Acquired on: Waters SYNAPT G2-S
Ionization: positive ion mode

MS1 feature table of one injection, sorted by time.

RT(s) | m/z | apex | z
14 | 239.876 | 4.7e2 | -
23 | 426.794 | 1.6e2 | -
31 | 477.778 | 2.9e2 | -
31 | 268.876 | 2.5e2 | -
38 | 130.086 | 6.4e3 | -
43 | 156.077 | 7.3e3 | -
43 | 189.159 | 2.6e3 | -
46 | 355.073 | 6.8e3 | -
46 | 126.022 | 5.5e3 | -
46 | 270.063 | 3.9e3 | -
46 | 102.091 | 3.8e3 | -
46 | 233.062 | 1.7e3 | -
51 | 120.102 | 6.6e3 | -
51 | 116.071 | 3.0e3 | -
51 | 291.154 | 1.5e3 | -
55 | 321.058 | 3.6e3 | -
55 | 283.018 | 3.5e3 | -
55 | 164.930 | 1.0e3 | -
60 | 457.167 | 8.3e3 | -
60 | 399.143 | 8.1e3 | -
60 | 239.113 | 6.3e3 | -
60 | 298.186 | 6.3e3 | -
60 | 489.112 | 4.9e3 | -
60 | 495.123 | 4.8e3 | -
60 | 362.014 | 4.5e3 | -
60 | 100.076 | 4.3e3 | -
60 | 144.065 | 4.1e3 | -
60 | 262.128 | 4.0e3 | -
60 | 836.203 | 3.8e3 | -
60 | 164.988 | 3.1e3 | -
60 | 350.228 | 2.9e3 | -
60 | 252.053 | 2.4e3 | -
60 | 344.085 | 2.1e3 | -
60 | 195.003 | 1.7e3 | -
60 | 186.077 | 1.4e3 | -
60 | 129.103 | 1.4e3 | -
64 | 346.040 | 6.0e3 | -
64 | 479.148 | 5.8e3 | -
64 | 298.096 | 5.6e3 | -
64 | 148.060 | 2.9e3 | -
64 | 277.103 | 2.5e3 | -
64 | 387.008 | 1.7e3 | -
64 | 459.185 | 1.6e3 | -
64 | 363.088 | 1.6e3 | -
67 | 204.123 | 8.9e3 | -
67 | 347.023 | 5.8e3 | -
67 | 230.186 | 5.2e3 | -
67 | 402.019 | 4.9e3 | -
67 | 217.068 | 4.7e3 | -
67 | 183.113 | 4.0e3 | -
67 | 176.128 | 3.2e3 | -
67 | 133.032 | 2.8e3 | -
67 | 510.122 | 2.2e3 | -
67 | 424.001 | 1.6e3 | -
67 | 330.074 | 1.5e3 | -
67 | 179.048 | 1.5e3 | -
67 | 186.087 | 1.3e3 | -
67 | 308.092 | 1.3e3 | -
67 | 192.065 | 9.0e2 | -
72 | 364.064 | 4.6e3 | -
72 | 401.988 | 3.1e3 | -
72 | 103.956 | 2.7e3 | -
72 | 717.110 | 2.4e3 | -
72 | 234.997 | 2.3e3 | -
72 | 126.066 | 2.3e3 | -
72 | 573.116 | 2.2e3 | -
72 | 642.078 | 2.1e3 | -
72 | 524.056 | 2.1e3 | -
72 | 408.984 | 2.0e3 | -
72 | 146.061 | 1.7e3 | -
72 | 832.302 | 1.6e3 | -
72 | 169.036 | 1.6e3 | -
72 | 670.249 | 1.5e3 | -
72 | 409.986 | 1.4e3 | -
72 | 105.954 | 1.3e3 | -
72 | 733.106 | 1.2e3 | -
72 | 414.015 | 1.2e3 | -
72 | 144.982 | 1.2e3 | -
72 | 232.082 | 1.2e3 | -
72 | 287.136 | 1.2e3 | -
72 | 190.119 | 1.1e3 | -
72 | 498.957 | 1.1e3 | -
72 | 237.135 | 1.0e3 | -
72 | 393.018 | 1.0e3 | -
72 | 620.098 | 9.4e2 | -
72 | 223.034 | 9.3e2 | -
76 | 198.967 | 8.7e3 | -
76 | 393.094 | 8.5e3 | -
76 | 392.033 | 7.6e3 | 1
76 | 360.184 | 7.2e3 | -
76 | 557.142 | 6.5e3 | 1
76 | 150.077 | 6.5e3 | -
76 | 282.119 | 6.2e3 | -
76 | 371.036 | 4.0e3 | -
76 | 200.966 | 3.9e3 | -
76 | 491.171 | 3.3e3 | -
76 | 175.007 | 2.9e3 | -
76 | 180.099 | 2.9e3 | -
76 | 362.130 | 2.6e3 | -
76 | 560.074 | 2.2e3 | -
76 | 584.073 | 2.0e3 | -
76 | 408.029 | 1.8e3 | -
76 | 334.142 | 1.7e3 | -
76 | 119.072 | 1.7e3 | -
76 | 268.084 | 1.5e3 | -
76 | 139.050 | 1.5e3 | -
76 | 178.072 | 1.4e3 | -
76 | 191.972 | 1.3e3 | -
76 | 226.023 | 1.2e3 | -
76 | 241.080 | 1.1e3 | -
76 | 410.983 | 1.0e3 | -
81 | 179.068 | 7.4e3 | -
81 | 123.044 | 6.7e3 | -
81 | 210.050 | 6.4e3 | -
81 | 310.128 | 6.0e3 | 1
81 | 428.035 | 4.5e3 | -
81 | 118.065 | 2.9e3 | -
81 | 149.060 | 2.5e3 | -
81 | 582.058 | 2.2e3 | -
81 | 292.118 | 1.9e3 | -
81 | 131.049 | 1.9e3 | -
81 | 406.119 | 1.8e3 | -
81 | 328.057 | 1.4e3 | -
81 | 204.033 | 1.4e3 | -
81 | 107.049 | 1.2e3 | -
81 | 276.089 | 1.1e3 | -
81 | 579.125 | 1.1e3 | -
84 | 147.044 | 7.0e3 | 1
84 | 165.055 | 6.4e3 | 1
84 | 182.081 | 3.6e3 | -
84 | 406.143 | 2.5e3 | -
84 | 294.103 | 2.1e3 | -
84 | 350.120 | 2.0e3 | -
84 | 188.068 | 1.9e3 | -
84 | 181.009 | 1.8e3 | -
84 | 428.124 | 1.5e3 | -
84 | 121.065 | 1.3e3 | -
84 | 686.097 | 1.1e3 | -
84 | 191.003 | 7.6e2 | -
84 | 481.953 | 7.3e2 | -
84 | 405.006 | 5.6e2 | -
89 | 212.053 | 2.7e3 | -
89 | 564.048 | 2.5e3 | -
89 | 369.213 | 2.4e3 | -
89 | 226.044 | 2.3e3 | -
89 | 744.079 | 2.1e3 | -
89 | 372.054 | 1.8e3 | -
89 | 197.091 | 1.4e3 | -
89 | 626.996 | 1.2e3 | -
89 | 169.096 | 9.7e2 | -
89 | 644.012 | 9.2e2 | -
89 | 589.042 | 9.1e2 | -
93 | 334.096 | 7.7e3 | -
93 | 630.068 | 5.3e3 | 1
93 | 379.120 | 4.7e3 | -
93 | 668.022 | 3.2e3 | 1
93 | 442.963 | 3.0e3 | -
93 | 273.108 | 2.9e3 | -
93 | 611.024 | 2.6e3 | -
93 | 204.043 | 2.6e3 | -
93 | 353.112 | 2.4e3 | -
93 | 450.018 | 2.0e3 | -
93 | 255.094 | 1.9e3 | -
93 | 233.113 | 1.8e3 | -
93 | 344.052 | 1.7e3 | -
93 | 646.040 | 1.6e3 | -
93 | 395.092 | 1.6e3 | -
93 | 660.995 | 1.6e3 | -
93 | 366.035 | 1.4e3 | -
93 | 227.102 | 1.3e3 | -
93 | 677.190 | 1.1e3 | -
93 | 328.053 | 1.1e3 | -
93 | 586.030 | 1.0e3 | -
93 | 295.090 | 1.0e3 | -
93 | 387.014 | 8.5e2 | -
96 | 652.050 | 9.3e3 | 1
96 | 333.085 | 9.2e3 | -
96 | 664.113 | 8.2e3 | 1
96 | 446.082 | 7.4e3 | 1
96 | 556.135 | 7.0e3 | -
96 | 113.035 | 5.2e3 | -
96 | 542.064 | 3.9e3 | -
96 | 295.059 | 3.4e3 | -
96 | 674.030 | 3.3e3 | -
96 | 176.066 | 3.3e3 | -
96 | 329.028 | 3.0e3 | -
96 | 578.117 | 2.9e3 | -
96 | 462.053 | 2.6e3 | -
96 | 135.017 | 2.3e3 | -
96 | 238.974 | 2.1e3 | -
96 | 301.143 | 2.0e3 | -
96 | 646.030 | 1.7e3 | -
96 | 183.074 | 1.7e3 | -
96 | 298.996 | 1.6e3 | -
96 | 155.031 | 1.4e3 | -
96 | 761.227 | 1.3e3 | -
96 | 636.273 | 1.3e3 | -
96 | 680.202 | 1.3e3 | -
96 | 690.006 | 1.2e3 | -
96 | 682.979 | 1.0e3 | -
